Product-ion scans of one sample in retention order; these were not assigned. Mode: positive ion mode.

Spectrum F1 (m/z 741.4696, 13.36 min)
91.0540 6
100.1128 7
100.1180 7
142.9394 7
161.0686 7
233.2435 7
247.1202 7
325.1365 8
451.6531 7
487.8753 12
497.2594 8
578.5573 7
581.9766 7
663.4659 40
681.3620 18
681.4804 100
682.4916 14
723.4973 16
732.3279 6

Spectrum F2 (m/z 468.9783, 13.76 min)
169.0135 21
174.0679 46
175.0758 14
186.0162 9
209.0453 1
300.9716 5
324.0637 3
326.9518 6
327.0508 2
341.0675 2
342.0743 2
468.9789 100

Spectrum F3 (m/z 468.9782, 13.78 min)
169.0135 21
174.0679 48
175.0758 15
186.0163 9
187.0238 2
300.9727 4
324.0633 3
325.0699 2
326.9516 5
327.0498 2
341.0665 2
342.0739 2
468.9789 100

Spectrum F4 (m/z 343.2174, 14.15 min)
158.0968 1
263.1545 1
287.1551 1
313.1706 6
314.1748 2
327.1865 14
328.1933 16
329.2008 10
341.2021 1
343.2139 100

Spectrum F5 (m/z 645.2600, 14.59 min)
195.0630 56
196.0661 24
197.0679 13
213.0738 25
214.0767 10
215.0789 5
281.0999 100
282.1033 77
283.1054 56
299.1104 33
300.1137 26
301.1166 20
367.1367 50
368.1405 50
369.1419 55
385.1467 19
386.1502 20
387.1532 29
453.1846 8
454.1779 16
455.1802 31
471.1974 5
472.1995 7
473.1899 15
541.2339 11
559.2273 7

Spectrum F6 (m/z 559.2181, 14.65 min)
69.0709 7
133.0287 7
149.0237 100
150.0270 6
175.0394 4
184.0736 6
189.0553 4
193.0500 53
194.0533 5
199.0758 22
217.0864 25
255.0870 14
261.1126 8
281.1026 13
341.0665 35
342.0692 5
359.0768 15
385.0927 37
386.0963 6
429.1191 25
430.1219 5
473.1456 8

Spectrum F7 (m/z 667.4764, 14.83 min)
165.0522 11
209.0788 54
270.3381 9
463.3765 100
464.3797 24
465.3618 12
507.3238 9
553.4097 25
631.4786 10
649.3831 13
649.4905 79
650.4928 22

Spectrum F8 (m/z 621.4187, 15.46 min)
74.0962 81
184.0726 100
417.2225 73

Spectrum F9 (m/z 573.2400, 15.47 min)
195.0630 73
196.0660 30
197.0675 24
209.0786 63
210.0822 37
211.0845 27
213.0737 55
214.0773 25
215.0790 20
281.0998 97
282.1032 70
283.1049 61
295.1155 98
296.1191 96
297.1209 100
299.1107 61
300.1138 49
301.1158 63
368.1381 13
369.1426 22
381.1519 36
382.1554 48
383.1579 88
385.1453 19
386.1508 36
387.1526 60
469.1956 43
473.1911 21

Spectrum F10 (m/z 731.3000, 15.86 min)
195.0632 46
196.0667 20
197.0685 9
213.0739 16
214.0768 7
215.0793 4
281.1002 100
282.1037 71
283.1055 37
299.1111 22
300.1144 16
301.1159 11
367.1373 50
368.1406 53
369.1429 41
385.1474 15
386.1506 15
387.1528 13
453.1742 14
454.1771 17
455.1797 24
471.1964 5
472.1906 7
473.1906 10
540.2320 6
541.2349 8
559.2472 4

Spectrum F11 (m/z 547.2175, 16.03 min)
86.0963 7
124.9997 5
149.0235 86
184.0735 100
185.0770 12
189.0547 13
207.0654 50
247.0964 3
323.1495 10
355.0820 10

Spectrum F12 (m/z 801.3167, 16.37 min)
181.0480 5
195.0634 28
213.0739 13
262.1060 3
267.0844 76
281.1002 59
299.1108 27
326.9713 3
353.1212 100
367.1368 33
371.1317 11
385.1476 19
402.2203 3
439.1587 55
453.1848 6
457.1795 14
471.1971 4
501.8437 3
525.1962 27
543.2083 10
611.2582 6
629.2719 3

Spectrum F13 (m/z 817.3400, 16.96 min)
195.0631 44
196.0660 17
197.0688 5
213.0734 17
214.0779 6
281.0999 100
282.1034 65
283.1052 34
299.1104 22
300.1139 12
301.1176 6
367.1368 59
368.1403 55
369.1425 44
385.1473 13
386.1509 12
387.1523 10
453.1731 19
454.1770 21
455.1797 25
471.1841 6
472.1848 9
473.1901 9
539.2241 4
540.2303 6
541.2170 11
559.2449 4

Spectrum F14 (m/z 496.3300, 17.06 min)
86.0962 14
87.0996 5
104.1068 3
124.9997 9
184.0735 100
185.0771 56
186.0778 47
236.1490 3
237.1529 3

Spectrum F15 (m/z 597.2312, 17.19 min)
104.1069 51
135.0817 27
154.1917 16
184.0743 36
196.1007 15
203.8165 15
287.8097 14
511.1734 100
539.2093 22

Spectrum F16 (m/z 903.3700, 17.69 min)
195.0630 40
196.0663 13
197.0676 4
213.0734 12
281.0998 100
282.1031 54
283.1051 28
299.1104 16
300.1145 9
301.1150 5
367.1367 66
368.1399 53
369.1422 30
385.1472 12
386.1505 10
387.1521 8
453.1735 21
454.1768 24
455.1789 20
471.1839 6
472.1859 8
473.1887 6
539.2108 6
540.2134 10
541.2159 10
627.2584 4

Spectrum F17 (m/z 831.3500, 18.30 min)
195.0631 46
196.0666 17
209.0786 20
210.0823 9
213.0736 17
281.0999 100
282.1033 61
283.1049 30
295.1156 42
296.1189 26
297.1214 13
299.1105 24
300.1138 14
367.1366 48
368.1403 38
369.1421 29
381.1523 25
382.1557 24
383.1582 19
385.1473 14
386.1507 14
387.1529 10
453.1737 10
454.1776 13
455.1784 14
467.1880 11
468.1934 12
469.1949 14

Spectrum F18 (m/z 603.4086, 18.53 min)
561.2932 10
561.3620 100
562.3656 27

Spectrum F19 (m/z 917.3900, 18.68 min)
195.0631 44
196.0665 13
209.0788 16
213.0738 12
281.1001 100
282.1035 52
283.1056 18
295.1156 35
296.1194 19
297.1211 9
299.1107 21
300.1138 10
367.1370 52
368.1404 42
369.1422 18
381.1525 23
382.1565 21
383.1583 11
385.1476 14
386.1511 9
453.1730 15
454.1772 16
455.1793 8
467.1884 11
468.1920 13
469.1947 7
471.1859 7
472.1897 6

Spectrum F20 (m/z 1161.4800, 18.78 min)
195.0630 33
196.0666 8
213.0759 5
281.1000 100
282.1032 42
283.1053 13
299.1098 13
300.1151 5
367.1368 73
368.1401 49
369.1421 21
385.1467 9
386.1515 7
387.1538 3
453.1740 32
454.1768 28
455.1794 15
471.1858 4
472.1896 4
539.2094 11
540.2125 11
541.2162 9
626.2563 4
627.2584 3

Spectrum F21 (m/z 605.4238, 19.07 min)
184.0736 55
437.2363 100

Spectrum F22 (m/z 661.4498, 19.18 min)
184.0737 39
236.1495 15
619.4286 100
620.4310 39

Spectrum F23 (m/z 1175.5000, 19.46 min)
195.0632 37
196.0667 9
209.0790 10
213.0739 7
281.1002 100
282.1036 39
283.1055 11
295.1161 23
296.1194 10
299.1108 14
300.1137 5
367.1370 69
368.1404 40
369.1426 12
381.1523 18
382.1555 13
385.1482 12
386.1509 6
453.1740 26
454.1771 19
455.1792 7
467.1895 10
468.1923 8
471.1853 5
472.1883 4
539.2109 8
540.2153 8
554.2316 4

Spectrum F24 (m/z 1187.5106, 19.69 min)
195.0631 30
209.0789 8
213.0745 4
223.0951 3
227.0898 5
281.1000 100
295.1154 19
299.1115 7
309.1319 9
313.1256 6
367.1369 77
381.1527 20
385.1479 4
395.1662 7
399.1641 9
453.1738 37
467.1881 12
471.1845 3
481.2066 5
485.1999 5
539.2098 15
553.2257 8
625.2549 4

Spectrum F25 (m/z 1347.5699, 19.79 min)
195.0631 31
196.0682 3
209.0796 6
213.0746 6
281.0999 100
282.1039 28
295.1158 17
296.1219 7
299.1113 12
367.1366 74
368.1401 23
369.7542 3
381.1507 18
382.1629 8
385.1556 9
386.1569 8
453.1740 36
454.1793 16
467.2021 9
468.2042 6
539.2136 12
540.2303 8
553.2419 4
554.4224 3
1021.7309 3
1222.1760 3

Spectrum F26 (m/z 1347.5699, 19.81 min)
195.0632 37
196.0666 9
209.0788 8
213.0734 6
281.1003 100
282.1036 38
283.1057 12
295.1158 18
296.1190 8
299.1110 12
367.1372 73
368.1407 39
369.1421 15
381.1530 15
382.1561 9
385.1477 9
386.1499 5
453.1741 28
454.1774 22
455.1797 8
467.1899 8
468.1942 6
471.1859 5
539.2104 11
540.2142 8
541.2158 5
553.2258 4
554.2304 4

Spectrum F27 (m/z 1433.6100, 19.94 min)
195.0630 34
196.0663 8
209.0784 6
213.0736 5
281.0999 100
282.1033 36
283.1049 9
295.1156 16
296.1190 6
299.1102 10
300.1139 4
367.1368 74
368.1402 38
369.1420 11
381.1523 14
382.1558 7
385.1469 8
386.1509 4
453.1736 32
454.1771 20
455.1790 8
467.1893 8
468.1921 5
471.1845 4
472.1871 3
539.2103 11
540.2142 9
541.2161 4

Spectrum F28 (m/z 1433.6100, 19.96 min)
195.0632 36
196.0669 9
209.0790 6
213.0739 6
281.1002 100
282.1035 34
283.1054 9
295.1157 16
296.1194 6
299.1105 9
367.1371 73
368.1406 38
369.1423 12
381.1526 13
382.1563 8
385.1480 8
386.1517 3
453.1740 32
454.1771 20
455.1795 8
467.1899 8
468.1917 5
471.1852 5
539.2119 10
540.2144 10
541.2164 4
554.2311 3
625.2480 3

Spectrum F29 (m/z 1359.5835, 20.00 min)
195.0630 28
209.0790 6
223.0948 3
281.1001 100
295.1159 21
299.1099 8
309.1320 9
313.1256 4
367.1368 79
381.1520 16
385.1477 7
395.1690 11
399.1621 3
453.1742 36
467.1911 10
471.1855 4
481.2042 5
539.2120 16
553.2268 5
625.2465 5

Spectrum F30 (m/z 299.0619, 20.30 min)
95.0858 89
101.8910 76
123.1168 71
157.1014 78
159.1158 83
173.1319 77
183.1171 82
185.1317 88
190.7746 67
197.1308 60
211.1476 100
239.1424 92
264.2661 62
281.1550 69
281.1913 62

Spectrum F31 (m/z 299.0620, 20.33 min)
87.1002 63
109.1016 100
133.1013 93
147.0822 69
159.1163 65
183.1167 46
197.1321 66
211.1127 75
211.1466 65
225.1649 55
239.1799 70
271.2065 76
281.1547 48
281.1914 65
284.1201 99
284.1581 66

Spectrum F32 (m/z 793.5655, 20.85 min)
68.0708 31
85.0071 31
95.0857 33
98.0332 41
99.8731 32
103.0575 36
104.1073 50
121.0683 100
124.9997 34
132.1021 29
140.0421 33
150.1569 53
175.7840 31
184.0747 89
191.9012 32
260.9501 29
283.3322 34
297.9971 34
339.8776 36
412.5040 34
412.7732 33
469.2910 33
470.2365 35
479.3494 34
631.4255 32
699.9645 35
718.7785 31
789.3947 33

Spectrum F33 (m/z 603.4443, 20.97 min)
68.0057 72
84.9053 100
90.9241 76
95.0860 86
133.1021 78
228.0980 91
247.8289 75
291.1385 83
311.2801 82
383.8240 83
393.2209 83
517.3770 88
519.6968 85
598.5320 82

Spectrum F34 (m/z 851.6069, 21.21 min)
67.0727 39
80.9198 37
92.9749 40
93.1246 34
104.1070 49
147.8536 42
184.0737 100
240.7472 37
243.9281 42
291.3651 37
301.3438 39
304.3656 43
324.3686 36
495.3146 36
536.3916 47
560.1378 41

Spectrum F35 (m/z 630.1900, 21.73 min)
52.9089 4
65.0926 4
144.1027 16
202.8391 5
236.1497 100
237.1529 50
238.1559 14
369.3040 5
401.3185 12
402.3221 9
413.8003 5
416.9055 5
418.3275 14
419.3217 27
420.3227 19
429.3504 17
430.3574 10
446.3478 25
447.3523 59
448.3529 37
519.4688 5
544.4760 4

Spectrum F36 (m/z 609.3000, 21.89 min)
448.2186 3
460.2249 4
461.2278 8
462.2351 12
463.2403 9
475.2421 4
547.2695 6
548.2742 26
549.1721 5
549.2080 7
549.2769 100
550.2800 7
581.3086 3

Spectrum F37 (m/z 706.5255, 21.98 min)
144.1020 14
162.1134 3
236.1496 100
237.1528 5
426.3215 5
444.3322 13
452.3372 9
454.3535 10
470.3483 26
471.3553 4
472.3639 33
473.3672 3
498.3828 3

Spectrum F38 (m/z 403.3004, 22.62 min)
62.0733 5
63.9221 6
71.0553 7
76.9732 6
89.0588 6
97.1020 11
107.0870 6
109.1015 7
111.0013 7
121.0531 6
123.1173 6
137.1328 6
160.9949 7
209.7707 6
216.9539 6
223.1127 13
237.1283 7
249.1290 11
263.1450 19
358.4418 7
388.2816 14
403.2996 100

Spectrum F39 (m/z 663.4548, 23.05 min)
307.1129 4
383.1421 28
439.1536 5
439.2039 74
495.2072 8
495.2669 100
551.3461 5

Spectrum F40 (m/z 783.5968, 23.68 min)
53.9242 4
91.0817 6
104.1080 9
121.9075 5
168.8237 5
176.0323 6
217.7726 6
231.1207 5
270.9865 34
273.1805 22
304.6688 6
329.0289 42
339.9309 6
351.2878 24
352.9225 6
369.3036 17
428.2541 7
447.9001 6
453.2921 6
455.2979 63
456.3045 6
495.4197 5
527.3753 18
555.1564 14
555.2412 100
648.6685 6

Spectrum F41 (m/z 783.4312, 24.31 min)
270.9856 24
273.1808 19
288.9982 8
329.0286 36
453.2925 5
555.1532 9
555.2220 100

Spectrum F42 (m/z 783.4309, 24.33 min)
127.0961 3
251.0267 3
270.9865 31
273.1809 20
288.9970 6
329.0278 30
388.9834 3
453.2888 4
555.2220 100
618.0060 4

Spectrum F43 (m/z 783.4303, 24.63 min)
270.9866 31
273.1808 22
289.0005 8
329.0282 27
453.2908 4
555.1562 12
555.2408 100

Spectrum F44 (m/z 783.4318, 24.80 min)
270.9864 42
271.9894 4
273.1805 29
274.1839 6
288.9970 8
329.0284 41
330.0308 5
453.2831 5
555.1144 5
555.1537 10
555.2391 100
556.1572 4
556.2430 36
557.2400 8

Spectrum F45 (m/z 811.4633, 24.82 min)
198.9770 14
228.9777 4
230.9949 5
270.9864 90
271.9897 7
273.1808 34
274.1855 4
286.9863 6
288.9968 20
299.1953 6
300.1998 6
301.2119 19
323.0435 4
329.0285 89
330.0311 14
331.0308 4
453.2925 5
481.3134 6
555.1554 12
555.2402 100
556.1571 4
556.2444 41
557.2424 12
581.2592 5
582.2623 11
583.1809 12
583.2747 95
584.2777 20

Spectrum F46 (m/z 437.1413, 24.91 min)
116.9725 10
191.0369 21
193.0172 21
205.0522 19
207.0326 20
208.0409 10
211.0280 9
217.0547 12
218.0607 32
219.0684 77
221.0485 9
231.0692 36
232.0763 100
233.0843 60
235.0647 14
245.0863 10
246.0920 50
247.1016 15
273.1161 21
274.1242 22
290.9859 12
299.0274 13
311.0244 18
311.1551 10
334.1696 26
409.1295 16
414.1244 19
432.1366 48

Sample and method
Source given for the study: environmental samples
Instrument: Q Exactive
Preparation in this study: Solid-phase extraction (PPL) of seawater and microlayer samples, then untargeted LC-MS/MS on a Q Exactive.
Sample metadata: extract: solid-phase extraction (PPL); material: total organic matter; setting: seaspray mesocosm
Study: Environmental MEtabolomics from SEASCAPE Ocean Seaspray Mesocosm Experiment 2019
